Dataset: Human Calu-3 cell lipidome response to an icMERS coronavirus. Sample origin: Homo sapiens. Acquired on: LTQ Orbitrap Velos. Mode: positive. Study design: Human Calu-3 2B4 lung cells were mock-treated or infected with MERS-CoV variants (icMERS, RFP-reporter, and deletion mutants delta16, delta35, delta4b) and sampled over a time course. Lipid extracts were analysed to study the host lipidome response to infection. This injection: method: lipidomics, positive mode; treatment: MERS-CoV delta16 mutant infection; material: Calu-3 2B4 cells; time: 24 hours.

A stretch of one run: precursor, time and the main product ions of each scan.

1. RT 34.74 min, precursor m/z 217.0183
[173.1452,100]
[199.0568,75]
[157.1024,51]
[155.0909,42]
[175.9034,13]
[132.9997,13]
[157.9622,11]
[200.0696,9]
[160.9841,8]
[129.8926,7]
[174.9957,6]
[118.9605,5]
[147.0355,5]
[93.0140,4]

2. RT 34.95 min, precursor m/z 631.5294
[631.5306,100]
[519.4041,19]
[518.4012,18]
[432.3406,10]
[476.4029,8]
[433.3435,7]
[431.3369,5]
[544.4669,4]
[477.4062,4]
[545.4678,4]
[517.3986,3]
[475.3990,3]
[558.4789,1]
[462.3407,1]

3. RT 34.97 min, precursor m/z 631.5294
[519.4606,100]
[518.4738,95]
[432.3656,20]
[517.4611,18]
[545.5616,16]
[433.3677,13]
[544.5357,12]
[431.4279,9]
[476.4625,8]
[488.5435,6]
[489.5565,5]
[462.3959,4]
[477.5208,4]
[463.4243,3]

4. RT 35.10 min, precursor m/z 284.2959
[267.2442,100]
[249.2351,43]
[266.2688,12]
[200.2285,4]
[247.2648,4]
[143.0827,3]
[169.1976,3]
[214.2538,3]
[150.1347,2]
[157.1811,2]
[114.0908,2]
[178.1306,2]
[164.1748,2]
[165.0565,2]

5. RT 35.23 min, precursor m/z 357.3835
[287.0081,100]
[128.9534,79]
[213.2408,69]
[339.3830,54]
[212.2368,45]
[184.2054,38]
[236.7681,29]
[332.9564,29]
[131.1262,26]
[248.2363,24]
[288.2806,24]

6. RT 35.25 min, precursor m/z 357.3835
[339.3722,100]
[340.3251,25]
[297.2372,25]
[301.3316,19]
[312.3737,17]
[348.8229,12]
[299.2682,11]
[247.2082,10]
[185.2318,9]
[213.2455,9]
[175.1221,8]
[163.1052,8]
[177.1979,8]
[314.1608,8]

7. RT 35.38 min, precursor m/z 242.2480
[224.1465,100]
[225.1987,62]
[207.2258,19]
[201.0894,13]
[200.1714,13]
[179.2247,11]
[196.2320,9]
[184.0988,8]
[154.0657,8]
[155.0891,7]
[192.1497,6]
[166.1417,6]
[144.1565,6]
[165.0134,5]

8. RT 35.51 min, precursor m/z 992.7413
[645.6074,100]
[627.6322,89]
[295.2518,72]
[277.2414,63]
[517.4727,40]
[535.4295,39]
[663.6383,35]
[515.4905,32]
[351.2406,32]
[533.4846,31]
[333.2456,29]
[975.8115,22]
[809.6507,21]
[369.2497,18]

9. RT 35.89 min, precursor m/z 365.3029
[348.4215,100]
[268.2784,24]
[320.3525,21]
[282.1883,20]
[240.1669,20]
[254.2543,19]
[184.1485,17]
[226.1961,16]
[310.3540,14]
[296.3115,13]
[212.2496,11]
[330.3105,9]
[349.3469,9]
[309.1578,8]

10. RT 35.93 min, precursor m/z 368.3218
[368.3226,100]
[270.3173,1]
[340.3564,1]

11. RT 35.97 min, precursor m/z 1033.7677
[893.5563,100]
[1015.7144,99]
[948.7023,80]
[975.8071,64]
[1016.5778,59]
[960.7027,44]
[827.4878,41]
[831.4866,35]
[865.7211,33]
[973.5502,28]
[972.2808,28]
[949.3340,27]
[913.8775,26]
[420.2672,22]

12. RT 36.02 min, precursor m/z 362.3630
[345.3325,100]
[344.2878,31]
[278.0536,15]
[316.0798,13]
[303.1879,11]
[307.2501,10]
[170.0356,9]
[327.3599,8]
[123.1312,8]
[268.2699,7]
[167.0627,7]
[158.0435,6]
[265.2316,6]
[139.0920,6]
